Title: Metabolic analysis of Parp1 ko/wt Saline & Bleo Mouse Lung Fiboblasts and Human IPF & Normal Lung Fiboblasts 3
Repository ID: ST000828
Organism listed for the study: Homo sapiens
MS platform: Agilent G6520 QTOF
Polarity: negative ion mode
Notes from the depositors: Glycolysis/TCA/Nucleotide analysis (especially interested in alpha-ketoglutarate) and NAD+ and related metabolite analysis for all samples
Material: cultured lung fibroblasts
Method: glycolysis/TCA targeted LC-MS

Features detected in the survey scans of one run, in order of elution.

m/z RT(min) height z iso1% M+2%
866.997 0.76 6.8e2 - - -
1005.008 0.76 6.7e2 - - -
332.911 0.76 5.9e2 - - -
1043.047 0.76 5.5e2 - - -
423.090 0.76 5.4e2 - - -
756.980 0.76 4.9e2 - - -
325.021 0.76 4.6e2 - - -
242.175 0.78 1.1e3 - - -
201.038 0.78 8.0e2 - - -
840.007 0.78 7.8e2 - - -
884.004 0.78 7.7e2 - - -
345.014 0.78 6.7e2 - - -
225.078 0.78 5.6e2 - - -
952.010 0.78 4.9e2 - - -
877.000 0.78 4.6e2 - - -
330.914 0.79 9.8e2 - - -
269.245 0.79 7.2e2 - - -
593.974 0.81 9.2e2 - - -
481.961 0.81 7.9e2 - - -
332.916 0.81 5.8e2 - - -
882.016 0.81 5.5e2 - - -
976.001 0.81 5.4e2 - - -
692.969 0.81 5.3e2 - - -
511.007 0.81 4.9e2 - - -
142.020 0.81 4.7e2 - - -
1036.056 0.81 4.6e2 - - -
935.962 0.83 9.4e2 - - -
785.979 0.83 8.4e2 - - -
882.994 0.83 6.7e2 - - -
429.005 0.83 5.9e2 - - -
1015.977 0.83 5.1e2 - - -
909.988 0.83 5.0e2 - - -
263.053 0.84 1.0e3 - - -
171.100 0.84 7.6e2 - - -
1034.986 0.86 7.6e2 - - -
311.164 0.86 7.6e2 - - -
388.816 0.86 5.7e2 - - -
330.918 0.88 9.7e2 - - -
174.990 0.88 8.1e2 - - -
271.156 0.88 5.5e2 - - -
262.060 0.91 7.5e2 - - -
1036.069 0.91 5.1e2 - - -
286.911 0.93 8.1e2 - - -
116.073 0.94 5.3e2 - - -
211.061 0.96 5.4e2 - - -
449.098 0.98 5.1e2 - - -
195.030 0.98 4.8e2 - - -
982.273 0.99 7.1e2 - - -
1176.242 0.99 7.0e2 - - -
209.070 0.99 6.0e2 - - -
417.071 1.01 9.3e2 - - -
274.054 1.01 9.2e2 - - -
325.012 1.01 5.4e2 - - -
279.231 1.03 5.9e2 - - -
225.084 1.04 6.1e2 - - -
211.066 1.04 5.1e2 - - -
390.815 1.04 5.1e2 - - -
223.022 1.06 1.0e3 - - -
197.805 1.08 4.8e2 - - -
312.910 1.09 7.3e2 - - -
130.087 1.12 7.6e2 - - -
249.976 1.16 5.6e2 - - -
345.091 1.17 6.5e2 - - -
336.896 1.19 5.8e2 - - -
423.094 1.21 4.9e2 - - -
201.037 1.22 5.9e2 - - -
345.007 1.22 5.5e2 - - -
150.933 1.24 9.9e2 - - -
269.248 1.24 7.6e2 - - -
427.010 1.24 7.6e2 - - -
1006.978 1.24 6.5e2 - - -
340.991 1.24 5.6e2 - - -
1080.019 1.24 5.6e2 - - -
120.138 1.24 5.5e2 - - -
782.004 1.24 5.2e2 - - -
989.006 1.26 6.5e2 - - -
692.969 1.26 6.5e2 - - -
365.030 1.26 6.4e2 - - -
293.177 1.26 6.3e2 - - -
187.096 1.26 5.1e2 - - -
593.977 1.29 1.1e3 - - -
113.021 1.29 1.1e3 - - -
840.006 1.29 1.1e3 - - -
882.993 1.29 1.0e3 - - -
884.004 1.29 9.5e2 - - -
963.003 1.29 9.3e2 - - -
882.012 1.29 8.7e2 - - -
201.041 1.29 8.5e2 - - -
909.998 1.29 8.3e2 - - -
199.170 1.29 8.0e2 - - -
858.975 1.29 7.9e2 - - -
181.001 1.29 7.9e2 - - -
960.987 1.29 7.5e2 - - -
707.995 1.29 7.3e2 - - -
725.521 1.29 7.2e2 - - -
952.019 1.29 6.7e2 - - -
591.982 1.29 6.4e2 - - -
265.146 1.29 6.4e2 - - -
1036.062 1.29 6.3e2 - - -
286.101 1.29 6.0e2 - - -
233.155 1.29 5.8e2 - - -
1078.115 1.29 5.8e2 - - -
889.014 1.29 5.6e2 - - -
1031.992 1.29 5.6e2 - - -
1022.046 1.29 5.5e2 - - -
876.991 1.29 5.3e2 - - -
142.020 1.29 5.3e2 - - -
727.543 1.29 5.0e2 - - -
127.004 1.29 4.8e2 - - -
429.011 1.31 8.6e2 - - -
279.228 1.31 7.9e2 - - -
994.032 1.31 7.0e2 - - -
152.931 1.31 6.9e2 - - -
265.012 1.32 5.4e2 - - -
280.973 1.32 4.7e2 - - -
176.990 1.34 9.9e2 - - -
345.085 1.34 7.6e2 - - -
176.987 1.36 1.1e3 - - -
469.949 1.36 7.6e2 - - -
1010.020 1.36 7.3e2 - - -
469.008 1.36 6.6e2 - - -
195.029 1.36 6.5e2 - - -
1015.991 1.36 5.8e2 - - -
271.088 1.36 5.6e2 - - -
1005.013 1.36 5.5e2 - - -
503.966 1.36 5.3e2 - - -
868.008 1.36 5.1e2 - - -
211.062 1.36 5.0e2 - - -
209.066 1.37 4.8e2 - - -
449.096 1.41 5.4e2 - - -
257.927 1.42 6.3e2 - - -
199.165 1.42 5.9e2 - - -
171.101 1.46 6.3e2 - - -
116.071 1.46 5.5e2 - - -
352.857 1.46 5.2e2 - - -
330.919 1.47 9.9e2 - - -
121.030 1.47 7.5e2 - - -
174.992 1.49 8.8e2 - - -
286.910 1.49 7.8e2 - - -
347.010 1.51 9.5e2 - - -
235.180 1.51 9.2e2 - - -
312.905 1.51 8.4e2 - - -
332.914 1.51 6.3e2 - - -
249.975 1.52 7.1e2 - - -
259.920 1.52 6.4e2 - - -
136.891 1.54 7.7e2 - - -
449.097 1.56 7.6e2 - - -
116.072 1.57 5.4e2 - - -
271.158 1.57 4.8e2 - - -
305.013 1.59 8.7e2 - - -
417.071 1.59 7.8e2 - - -
118.968 1.59 5.8e2 - - -
265.009 1.59 5.1e2 - - -
234.002 1.59 4.6e2 - - -
151.052 1.61 9.8e2 - - -
305.247 1.61 7.9e2 - - -
417.077 1.61 6.9e2 - - -
984.998 1.61 5.6e2 - - -
469.941 1.61 5.4e2 - - -
1080.007 1.61 5.0e2 - - -
357.929 1.62 7.5e2 - - -
180.999 1.62 5.7e2 - - -
265.146 1.62 4.6e2 - - -
1008.004 1.64 8.5e2 - - -
599.529 1.64 6.6e2 - - -
209.069 1.64 5.8e2 - - -
388.818 1.64 4.8e2 - - -
336.328 1.66 9.5e2 - - -
422.986 1.66 6.0e2 - - -
136.893 1.66 5.6e2 - - -
158.124 1.66 5.3e2 - - -
138.019 1.66 5.3e2 - - -
298.999 1.67 7.9e2 - - -
418.324 1.67 7.0e2 - - -
387.012 1.67 5.5e2 - - -
113.021 1.67 5.4e2 - - -
395.274 1.67 4.7e2 - - -
437.297 1.70 9.6e2 - - -
340.996 1.72 5.7e2 - - -
92.927 1.74 5.3e2 - - -
262.066 1.74 4.7e2 - - -
1176.226 1.75 8.7e2 1 34 -
316.061 1.75 7.0e2 - - -
345.014 1.75 5.1e2 - - -
209.935 1.75 5.0e2 - - -
388.127 1.79 6.7e2 - - -
661.370 1.79 4.8e2 - - -
250.038 1.80 1.0e3 - - -
339.030 1.80 8.7e2 - - -
271.085 1.80 7.5e2 - - -
381.002 1.80 6.0e2 - - -
276.046 1.80 6.0e2 - - -
487.286 1.80 5.7e2 - - -
209.067 1.80 5.3e2 - - -
177.042 1.82 6.4e2 - - -
347.090 1.82 5.1e2 - - -
177.038 1.84 8.8e2 - - -
279.232 1.84 6.4e2 - - -
195.810 1.84 5.7e2 - - -
234.923 1.84 5.6e2 - - -
982.303 1.85 7.9e2 - - -
288.910 1.85 6.5e2 - - -
785.977 1.87 9.7e2 - - -
253.212 1.87 7.1e2 - - -
725.531 1.87 5.9e2 - - -
327.013 1.87 5.5e2 - - -
882.026 1.87 5.3e2 - - -
486.249 1.87 5.1e2 - - -
709.938 1.87 4.7e2 - - -
627.561 1.89 9.3e2 - - -
130.086 1.89 8.8e2 - - -
629.560 1.89 4.8e2 - - -
194.905 1.89 4.7e2 - - -
258.921 1.90 1.1e3 - - -
288.906 1.90 5.3e2 - - -
197.806 1.92 6.8e2 - - -
768.531 1.92 6.1e2 - - -
982.408 1.92 5.3e2 - - -
136.935 1.95 6.6e2 - - -
192.069 1.95 5.8e2 - - -
438.304 1.97 5.8e2 - - -
882.022 1.97 5.2e2 - - -
1043.041 1.97 4.6e2 - - -
121.031 1.99 9.9e2 - - -
142.019 1.99 7.7e2 - - -
1080.008 1.99 6.8e2 - - -
1177.239 1.99 6.7e2 - - -
909.054 1.99 6.5e2 - - -
705.562 2.00 7.6e2 1 64 -
225.026 2.00 5.3e2 - - -
395.273 2.02 9.9e2 - - -
727.597 2.02 7.9e2 1 45 -
621.322 2.02 5.4e2 - - -
462.351 2.02 5.2e2 - - -
1046.011 2.04 6.8e2 - - -
174.955 2.04 6.5e2 - - -
1007.980 2.04 5.5e2 - - -
152.934 2.04 5.4e2 - - -
602.528 2.05 5.7e2 - - -
279.230 2.05 5.6e2 - - -
303.229 2.05 4.8e2 - - -
173.956 2.05 4.6e2 - - -
600.530 2.07 1.0e3 - - -
438.299 2.07 6.0e2 - - -
171.101 2.07 5.6e2 - - -
422.152 2.07 5.5e2 - - -
513.296 2.07 5.3e2 - - -
709.947 2.07 5.2e2 - - -
428.347 2.09 8.0e2 - - -
623.572 2.09 5.8e2 - - -
205.160 2.10 9.2e2 - - -
595.538 2.10 5.4e2 - - -
386.821 2.12 5.5e2 - - -
628.557 2.12 4.8e2 - - -
601.523 2.14 1.0e3 - - -
389.289 2.14 9.3e2 - - -
445.202 2.14 7.4e2 - - -
683.578 2.15 8.3e2 - - -
142.019 2.15 7.4e2 - - -
130.089 2.15 7.3e2 - - -
186.971 2.15 6.7e2 - - -
152.930 2.15 6.4e2 - - -
199.165 2.15 6.1e2 - - -
403.315 2.17 1.1e3 - - -
123.012 2.17 8.2e2 - - -
470.255 2.17 6.8e2 - - -
253.085 2.17 6.1e2 - - -
243.176 2.17 4.9e2 - - -
394.278 2.19 7.5e2 - - -
628.564 2.19 6.8e2 - - -
176.045 2.20 8.1e2 - - -
704.568 2.20 6.7e2 - - -
573.493 2.20 6.6e2 - - -
684.590 2.20 5.6e2 - - -
305.250 2.20 5.5e2 - - -
193.052 2.22 8.9e2 - - -
235.181 2.22 5.3e2 - - -
351.229 2.24 1.1e3 - - -
199.171 2.24 5.2e2 - - -
683.583 2.25 6.6e2 - - -
186.973 2.25 6.6e2 - - -
380.993 2.25 4.7e2 - - -
299.009 2.27 8.4e2 - - -
243.180 2.27 5.7e2 - - -
174.991 2.27 5.4e2 - - -
298.051 2.27 4.9e2 - - -
347.010 2.28 1.1e3 - - -
387.014 2.28 8.2e2 - - -
659.542 2.28 6.6e2 - - -
187.098 2.28 5.8e2 - - -
428.345 2.28 5.2e2 - - -
396.345 2.28 5.1e2 - - -
866.994 2.30 1.1e3 - - -
357.930 2.30 1.0e3 - - -
994.027 2.30 7.8e2 - - -
429.011 2.30 7.5e2 - - -
924.043 2.30 7.3e2 - - -
279.233 2.30 7.1e2 - - -
692.974 2.30 6.5e2 - - -
989.018 2.30 6.4e2 - - -
591.981 2.30 6.4e2 - - -
882.995 2.30 6.3e2 - - -
952.016 2.30 6.2e2 - - -
1031.991 2.30 6.2e2 - - -
909.993 2.30 6.0e2 - - -
1010.025 2.30 5.9e2 - - -
233.151 2.30 5.8e2 - - -
1092.135 2.30 5.5e2 - - -
265.148 2.30 5.4e2 - - -
1090.032 2.30 5.2e2 - - -
725.537 2.30 5.1e2 - - -
257.238 2.30 4.6e2 - - -
481.963 2.32 1.1e3 - - -
113.021 2.32 9.9e2 - - -
282.250 2.32 7.3e2 - - -
316.073 2.32 4.8e2 - - -
311.295 2.32 4.6e2 - - -
351.234 2.33 9.9e2 - - -
269.242 2.33 9.3e2 - - -
389.286 2.33 9.1e2 - - -
727.603 2.33 7.3e2 1 67 -
258.921 2.33 5.7e2 - - -
624.568 2.33 5.2e2 - - -
371.062 2.35 1.1e3 - - -
298.045 2.35 8.1e2 - - -
352.857 2.35 6.5e2 - - -
623.568 2.37 7.5e2 - - -
352.853 2.37 7.0e2 - - -
340.993 2.37 6.2e2 - - -
1036.064 2.37 5.4e2 - - -
258.918 2.38 7.1e2 - - -
386.823 2.38 6.7e2 - - -
235.176 2.38 6.2e2 - - -
150.006 2.38 4.8e2 - - -
129.093 2.42 6.1e2 - - -
410.316 2.42 5.6e2 - - -
183.004 2.45 1.1e3 - - -
469.944 2.47 1.1e3 - - -
176.990 2.47 1.1e3 - - -
372.302 2.47 9.8e2 1 28 -
422.794 2.47 9.3e2 - - -
262.058 2.47 6.7e2 - - -
984.994 2.47 6.3e2 - - -
394.282 2.47 6.1e2 - - -
265.146 2.47 5.4e2 - - -
704.561 2.47 5.0e2 - - -
357.931 2.48 1.1e3 - - -
481.966 2.48 9.3e2 - - -
828.988 2.48 8.7e2 - - -
392.826 2.48 8.0e2 - - -
867.007 2.48 6.1e2 - - -
259.125 2.48 4.9e2 - - -
885.977 2.48 4.7e2 - - -
319.017 2.48 4.6e2 - - -
120.137 2.48 4.6e2 - - -
257.129 2.50 9.3e2 - - -
426.792 2.50 8.9e2 - - -
305.249 2.50 7.9e2 - - -
1005.008 2.50 5.8e2 - - -
116.927 2.52 1.1e3 - - -
768.530 2.52 1.1e3 1 47 43
840.003 2.52 9.0e2 - - -
113.022 2.52 7.5e2 - - -
201.039 2.52 5.5e2 - - -
627.561 2.52 5.0e2 - - -
311.167 2.52 4.7e2 - - -
449.096 2.53 6.7e2 - - -
117.015 2.53 4.7e2 - - -
411.109 2.55 1.1e3 - - -
338.247 2.55 1.1e3 - - -
395.093 2.55 8.0e2 - - -
386.825 2.55 6.1e2 - - -
167.144 2.55 5.8e2 - - -
368.227 2.55 4.7e2 - - -
417.319 2.57 1.1e3 - - -
367.227 2.57 1.1e3 - - -
273.155 2.57 7.1e2 - - -
249.158 2.57 5.5e2 - - -
269.246 2.60 8.2e2 - - -
417.074 2.62 7.2e2 - - -
703.547 2.62 5.1e2 - - -
262.063 2.62 4.6e2 - - -
136.891 2.63 1.0e3 - - -
116.070 2.63 5.3e2 - - -
135.893 2.63 5.0e2 - - -
352.857 2.63 5.0e2 - - -
151.051 2.65 8.2e2 - - -
332.917 2.65 5.0e2 - - -
409.092 2.67 7.8e2 - - -
232.924 2.67 6.9e2 - - -
279.229 2.67 5.9e2 - - -
766.535 2.67 4.6e2 - - -
194.907 2.68 7.1e2 - - -
357.933 2.68 6.6e2 - - -
413.108 2.68 5.9e2 - - -
312.909 2.70 7.1e2 - - -
969.007 2.72 6.5e2 - - -
209.071 2.73 6.1e2 - - -
757.972 2.73 5.9e2 - - -
257.928 2.73 5.1e2 - - -
